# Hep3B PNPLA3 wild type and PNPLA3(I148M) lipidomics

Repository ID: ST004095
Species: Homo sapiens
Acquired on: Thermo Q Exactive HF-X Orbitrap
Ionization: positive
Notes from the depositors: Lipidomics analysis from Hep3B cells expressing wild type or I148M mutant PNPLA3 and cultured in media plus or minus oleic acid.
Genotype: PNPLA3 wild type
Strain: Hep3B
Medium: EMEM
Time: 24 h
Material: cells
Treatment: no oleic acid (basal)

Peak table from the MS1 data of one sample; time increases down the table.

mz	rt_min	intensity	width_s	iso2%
866.779	18.87	1.2e6	7	-
855.727	18.87	6.4e5	16	-
840.763	18.87	5.7e5	7	-
1404.990	18.89	2.6e6	11	41
969.771	18.89	1.4e6	5	-
968.770	18.89	1.4e6	4	-
682.614	18.89	6.1e5	4	-
942.754	18.90	4.1e6	5	-
1451.994	18.90	3.6e6	8	40
804.710	18.90	3.6e6	19	-
599.503	18.90	9.4e5	14	-
947.710	18.90	6.9e5	4	-
809.662	18.90	6.5e5	16	-
1387.963	18.90	6.0e5	9	-
689.583	18.90	5.9e5	8	-
1473.971	18.92	1.8e6	11	53
854.724	18.92	1.0e6	11	-
680.691	18.93	7.9e5	4	-
784.650	18.95	6.9e5	8	-
1431.005	18.96	6.1e6	10	40
1413.979	18.96	8.0e5	11	-
899.765	18.97	7.9e5	6	-
898.761	18.97	6.1e5	6	-
821.663	18.99	3.5e6	5	-
847.676	18.99	2.6e6	7	18
837.637	18.99	1.1e6	5	-
895.812	18.99	1.1e6	6	-
885.671	18.99	7.3e5	8	-
863.650	18.99	6.1e5	7	-
870.742	19.00	3.6e6	8	-
873.695	19.00	1.6e6	5	33
896.711	19.00	1.2e6	4	-
869.796	19.00	7.3e5	4	-
889.668	19.00	6.4e5	4	-
873.751	19.00	6.1e5	4	-
1495.036	19.02	5.3e6	9	45
1478.009	19.02	5.9e5	6	-
1457.021	19.03	4.9e6	8	49
367.336	19.03	1.3e6	6	-
1367.977	19.03	7.1e5	12	-
709.623	19.05	7.2e5	9	-
800.684	19.05	6.7e5	35	-
813.637	19.06	5.2e6	17	22
682.614	19.06	1.6e6	6	-
1572.336	19.06	1.2e6	8	75
438.379	19.06	8.9e5	224	-
1375.964	19.06	8.7e5	10	-
297.242	19.06	8.1e5	6	-
878.817	19.06	8.0e5	6	-
279.232	19.06	6.7e5	9	-
725.607	19.06	6.0e5	42	-
424.363	19.06	5.7e5	7	-
275.277	19.06	5.6e5	40	-
547.472	19.08	7.4e6	9	-
682.653	19.08	6.6e6	256	-
787.622	19.08	6.0e6	9	24
467.409	19.08	5.4e6	7	-
822.716	19.08	5.1e6	8	22
1541.364	19.08	5.1e6	6	54
575.503	19.08	4.5e6	14	-
1515.350	19.08	3.9e6	4	67
1392.989	19.08	3.8e6	11	43
848.732	19.08	3.8e6	17	26
1567.380	19.08	2.5e6	7	65
1520.304	19.08	2.5e6	6	47
1546.319	19.08	2.5e6	6	62
854.722	19.08	1.8e6	7	-
760.524	19.08	9.8e5	8	-
786.223	19.08	8.6e5	8	-
1366.975	19.08	8.3e5	12	-
904.831	19.08	8.0e5	18	-
772.934	19.08	8.0e5	8	-
1593.396	19.08	7.6e5	13	-
1536.278	19.08	7.5e5	4	-
1562.298	19.08	7.2e5	6	-
799.270	19.08	6.4e5	17	-
745.626	19.09	5.6e6	6	14
369.351	19.09	4.7e6	8	-
523.472	19.09	4.5e6	6	-
1489.334	19.09	3.1e6	4	46
761.607	19.09	1.7e6	6	34
808.739	19.09	1.7e6	8	-
994.785	19.09	1.6e6	4	34
796.705	19.09	1.6e6	5	-
724.681	19.09	1.5e6	5	-
1423.957	19.09	1.4e6	12	-
1494.290	19.09	1.4e6	4	63
214.347	19.09	1.2e6	7	-
639.583	19.09	7.2e5	15	-
408.368	19.09	5.7e5	70	-
520.508	19.11	5.7e6	5	-
750.696	19.11	1.3e6	4	-
776.749	19.11	1.2e6	4	-
1500.409	19.11	8.3e5	4	-
339.289	19.11	6.6e5	11	-
383.330	19.11	6.2e5	9	-
1502.409	19.11	5.8e5	4	-
968.769	19.12	5.1e6	5	-
918.754	19.12	4.3e6	6	-
1401.979	19.12	3.8e6	10	39
778.763	19.12	2.8e6	5	-
906.755	19.12	1.4e6	11	-
804.779	19.14	4.3e6	5	16
764.749	19.14	6.0e5	4	-
944.769	19.15	2.8e6	11	-
830.725	19.15	2.6e6	23	-
839.652	19.17	2.9e6	13	-
802.765	19.17	1.4e6	8	-
1484.042	19.17	6.5e5	8	-
758.569	19.17	6.1e5	30	-
518.493	19.18	2.5e6	4	-
519.440	19.18	2.4e6	14	-
875.752	19.18	1.2e6	12	-
892.739	19.18	9.6e5	4	-
915.682	19.18	8.0e5	5	-
896.756	19.19	7.4e6	5	15
1427.994	19.19	7.4e6	11	-
1449.972	19.19	3.4e6	9	-
924.767	19.19	9.7e5	5	-
901.713	19.19	7.5e5	5	-
873.693	19.21	4.3e6	5	-
847.677	19.21	3.6e6	4	-
601.518	19.21	3.3e6	12	26
573.487	19.21	1.7e6	9	-
889.668	19.21	1.6e6	5	31
863.650	19.21	8.6e5	4	-
546.285	19.21	7.1e5	47	-
688.632	19.21	5.8e5	34	-
874.749	19.22	1.6e6	24	-
1497.966	19.22	5.8e5	11	-
761.587	19.24	1.0e6	31	-
520.444	19.24	8.2e5	13	-
452.394	19.25	8.4e5	228	-
512.301	19.25	6.7e5	89	-
1454.009	19.27	6.2e6	9	36
754.691	19.27	5.1e6	5	18
577.518	19.27	4.7e6	5	-
1475.986	19.27	2.3e6	11	57
725.687	19.27	1.7e6	26	-
724.681	19.27	1.7e6	5	-
482.405	19.27	1.4e6	339	-
698.665	19.27	9.9e5	4	-
986.885	19.27	8.1e5	27	-
796.720	19.27	7.5e5	5	-
313.273	19.27	7.2e5	5	-
509.456	19.27	6.6e5	3	-
425.398	19.27	6.2e5	5	-
535.378	19.28	2.5e6	4	-
671.503	19.28	1.7e6	4	-
467.315	19.28	1.7e6	4	-
384.325	19.28	1.1e6	26	-
1655.391	19.28	1.0e6	4	106
441.299	19.28	9.5e5	6	-
664.695	19.28	9.5e5	6	-
455.315	19.28	9.1e5	5	-
509.362	19.28	9.0e5	5	-
1682.408	19.28	8.2e5	6	-
688.520	19.28	7.6e5	186	-
767.597	19.28	7.1e5	5	-
331.190	19.28	7.0e5	5	-
1660.343	19.28	6.8e5	4	-
901.646	19.30	3.7e6	5	23
936.742	19.30	3.7e6	5	18
551.503	19.30	3.1e6	4	-
713.549	19.30	2.1e6	4	-
781.612	19.30	1.8e6	5	-
603.440	19.30	1.7e6	5	-
645.488	19.30	1.5e6	4	-
399.252	19.30	1.5e6	5	-
1743.401	19.30	1.3e6	4	79
1250.134	19.30	1.3e6	4	41
591.441	19.30	1.3e6	4	-
739.567	19.30	1.1e6	5	-
523.378	19.30	1.1e6	4	-
1267.159	19.30	1.1e6	4	-
659.505	19.30	1.0e6	5	-
577.425	19.30	1.0e6	5	-
727.565	19.30	8.5e5	4	-
1630.377	19.30	8.4e5	4	-
237.112	19.30	7.6e5	4	-
868.788	19.30	6.1e5	5	-
477.445	19.30	5.6e5	4	-
263.127	19.30	5.6e5	4	-
970.785	19.31	5.7e6	8	-
684.611	19.31	2.0e6	175	-
892.795	19.31	1.1e6	5	-
214.347	19.31	9.8e5	13	-
1407.004	19.31	9.2e5	11	-
1433.020	19.33	4.0e6	10	33
996.800	19.33	1.3e6	9	47
536.437	19.34	9.3e5	4	-
537.443	19.34	6.7e5	4	-
599.503	19.36	8.4e5	6	-
1565.413	19.36	7.5e5	4	-
1222.104	19.36	7.0e5	4	-
849.694	19.37	6.8e6	13	-
1497.051	19.37	2.8e6	11	49
900.764	19.37	1.2e6	12	-
863.751	19.37	1.1e6	7	-
545.456	19.37	9.3e5	9	-
747.663	19.37	8.7e5	29	-
589.518	19.37	8.2e5	5	-
866.778	19.37	7.7e5	9	-
790.691	19.37	6.4e5	11	-
535.472	19.39	3.3e6	7	-
718.646	19.39	2.6e6	192	-
801.636	19.39	2.3e6	7	-
561.487	19.39	1.7e6	6	-
495.441	19.39	1.6e6	6	-
941.699	19.39	1.3e6	13	-
481.425	19.39	1.2e6	7	-
976.795	19.39	8.5e5	7	-
790.588	19.39	6.3e5	49	-
822.753	19.39	5.8e5	7	-
785.662	19.40	7.5e6	8	19
1459.037	19.40	4.3e6	10	43
856.739	19.40	4.3e6	11	-
915.683	19.40	3.0e6	7	-
950.778	19.40	1.7e6	6	-
509.456	19.40	1.7e6	4	-
563.503	19.40	1.1e6	6	-
1569.398	19.40	6.6e5	6	-
1607.413	19.40	6.1e5	5	-
829.656	19.40	6.0e5	8	-
1684.448	19.40	5.9e5	4	-
1581.395	19.40	5.6e5	4	-
889.668	19.42	3.0e6	5	-
507.440	19.42	2.3e6	5	-
926.728	19.42	2.0e6	13	-
836.731	19.42	1.9e6	7	25
759.642	19.42	1.9e6	6	23
862.747	19.42	1.7e6	9	-
924.766	19.42	1.6e6	4	-
775.622	19.42	9.7e5	4	-
800.714	19.42	6.7e5	4	-
564.506	19.42	6.7e5	5	-
936.794	19.42	6.6e5	12	74
1657.433	19.42	6.2e5	4	-
864.760	19.42	6.1e5	17	-
778.764	19.43	1.9e6	5	-
804.780	19.43	1.2e6	7	-
911.768	19.43	1.2e6	9	-
533.456	19.43	8.9e5	11	-
623.503	19.43	6.5e5	5	-
828.655	19.44	1.2e6	14	-
211.133	19.44	5.8e5	26	-
1485.053	19.47	8.8e5	9	50
218.211	19.47	6.3e5	45	-
837.694	19.49	3.2e6	15	-
853.668	19.49	1.0e6	15	-
1548.386	19.49	9.0e5	4	-
217.105	19.49	7.0e5	25	-
967.714	19.49	5.8e5	8	-
882.754	19.50	6.7e6	8	-
908.770	19.50	4.1e6	10	36
925.725	19.50	3.4e6	13	-
1565.413	19.50	2.2e6	5	55
969.836	19.50	1.6e6	18	-
996.801	19.50	1.5e6	4	-
863.709	19.50	1.5e6	9	-
682.614	19.50	1.2e6	5	-
951.740	19.50	1.1e6	10	29
888.765	19.50	7.6e5	15	-
709.622	19.50	5.8e5	7	-
1368.991	19.50	5.8e5	10	-
369.351	19.52	4.1e6	10	-
856.739	19.52	3.3e6	4	-
887.710	19.52	1.0e6	5	-
516.514	19.52	1.0e6	5	-
234.097	19.52	9.4e5	27	-
931.915	19.52	7.7e5	4	-
1425.975	19.52	6.3e5	11	-
1395.006	19.53	3.1e6	11	41
968.915	19.53	2.4e6	5	32
1421.021	19.55	7.6e6	12	44
1430.009	19.55	2.5e6	10	42
927.738	19.55	1.5e6	9	-
951.884	19.55	1.5e6	5	29
970.838	19.55	1.1e6	17	-
1403.994	19.55	1.1e6	12	55
759.673	19.55	1.1e6	15	-
970.785	19.55	1.1e6	4	-
864.713	19.55	7.7e5	9	-
882.809	19.55	7.0e5	7	-
866.778	19.55	5.6e5	5	-
952.797	19.56	1.5e6	7	-
951.803	19.56	1.4e6	7	-
704.629	19.56	1.3e6	33	-
838.749	19.56	1.1e6	5	37
419.315	19.56	1.0e6	124	-
383.330	19.56	6.8e5	8	-
892.795	19.56	6.6e5	6	-
1377.979	19.56	6.3e5	10	-
290.269	19.58	7.2e5	29	-
901.724	19.59	6.1e6	6	27
972.800	19.59	3.3e6	13	-
1456.025	19.59	1.6e6	6	41
1250.136	19.59	1.4e6	5	38
928.743	19.59	1.2e6	6	35
1451.989	19.59	1.1e6	11	-
1267.160	19.59	9.5e5	4	-
504.041	19.59	9.1e5	83	-
912.798	19.59	7.2e5	4	-
726.690	19.59	6.2e5	34	-
943.712	19.59	6.0e5	8	77
938.816	19.59	5.6e5	4	-
850.697	19.61	3.9e6	4	-
891.683	19.61	3.5e6	7	31
917.698	19.61	2.5e6	6	32
865.669	19.61	2.0e6	5	-
953.801	19.61	8.8e5	7	-
1479.011	19.61	7.1e5	6	-
886.778	19.62	1.2e6	5	-
1673.460	19.64	2.9e6	5	-
1647.448	19.64	1.8e6	4	-
1699.473	19.64	1.4e6	4	-
876.763	19.65	7.5e6	5	24
852.712	19.65	5.3e6	5	-
1655.417	19.65	3.6e6	4	-
934.785	19.65	3.3e6	6	-
902.780	19.65	2.5e6	4	-
1628.394	19.67	5.7e6	5	62
603.534	19.67	4.9e6	6	-
1645.376	19.67	1.6e6	11	-
205.437	19.67	1.3e6	8	-
703.655	19.67	1.1e6	29	-
1000.901	19.67	9.6e5	8	-
908.770	19.68	6.3e6	6	-
827.656	19.68	3.1e6	8	-
777.695	19.68	1.7e6	6	-
814.899	19.68	1.7e6	9	-
719.648	19.68	1.5e6	38	-
932.865	19.68	1.4e6	4	-
820.314	19.68	1.3e6	5	-
496.421	19.68	1.3e6	77	-
1576.362	19.69	6.9e6	6	68
850.748	19.69	5.9e6	8	27
520.508	19.69	4.5e6	5	-
788.212	19.69	3.5e6	6	-
801.313	19.69	3.3e6	6	-
214.347	19.69	3.0e6	8	-
789.205	19.69	1.7e6	7	-
205.186	19.69	1.6e6	11	-
584.473	19.69	1.3e6	413	-
906.847	19.69	1.2e6	5	-
1602.378	19.71	6.6e6	7	81
214.344	19.71	4.2e6	16	-
313.321	19.71	2.1e6	85	-
821.668	19.71	2.1e6	6	-
1593.344	19.71	1.9e6	4	-
1618.359	19.71	1.8e6	8	-
205.432	19.71	1.1e6	10	-
338.341	19.71	1.0e6	13	-
882.755	19.72	6.1e6	3	-
815.652	19.72	5.7e6	10	22
205.181	19.72	1.7e6	11	-
302.788	19.72	1.1e6	8	-
774.972	19.72	1.0e6	4	-
352.245	19.72	7.7e5	64	-
1550.354	19.74	3.6e6	4	64
825.736	19.74	1.9e6	3	-
214.340	19.74	1.7e6	10	-
789.636	19.75	2.7e6	4	-
702.536	19.75	1.4e6	22	-
820.293	19.75	7.6e5	7	-
601.518	19.77	4.0e6	11	-
946.786	19.77	1.8e6	4	-
1675.473	19.78	5.8e6	8	92
1751.505	19.78	1.3e6	4	-
878.772	19.78	1.1e6	9	-
211.690	19.78	9.2e5	6	-
761.587	19.78	8.0e5	10	-
933.866	19.78	7.3e5	9	-
573.487	19.80	5.8e6	18	-
901.725	19.80	4.6e6	5	-
1654.412	19.80	2.3e6	9	75
1680.426	19.80	1.9e6	6	-
813.909	19.80	1.8e6	9	-
839.597	19.80	1.7e6	5	-
854.001	19.80	1.7e6	11	-
840.589	19.80	1.2e6	4	-
855.017	19.80	1.1e6	4	-
1682.439	19.80	1.0e6	11	-
828.667	19.80	9.8e5	4	-
1653.471	19.80	8.7e5	5	-
723.510	19.80	8.7e5	8	-
211.685	19.80	8.4e5	7	-
867.683	19.81	5.2e6	11	-
902.779	19.81	4.6e6	11	25
1250.136	19.81	2.9e6	6	33
1699.476	19.81	2.8e6	5	-
917.699	19.81	2.2e6	4	-
1725.489	19.81	1.9e6	4	82
1673.458	19.81	1.5e6	5	-
1471.036	19.81	1.4e6	11	-
1706.444	19.81	1.2e6	10	-
265.132	19.81	7.8e5	8	-
1231.171	19.81	7.6e5	6	-
875.709	19.83	4.9e6	4	-
683.608	19.83	4.4e6	244	-
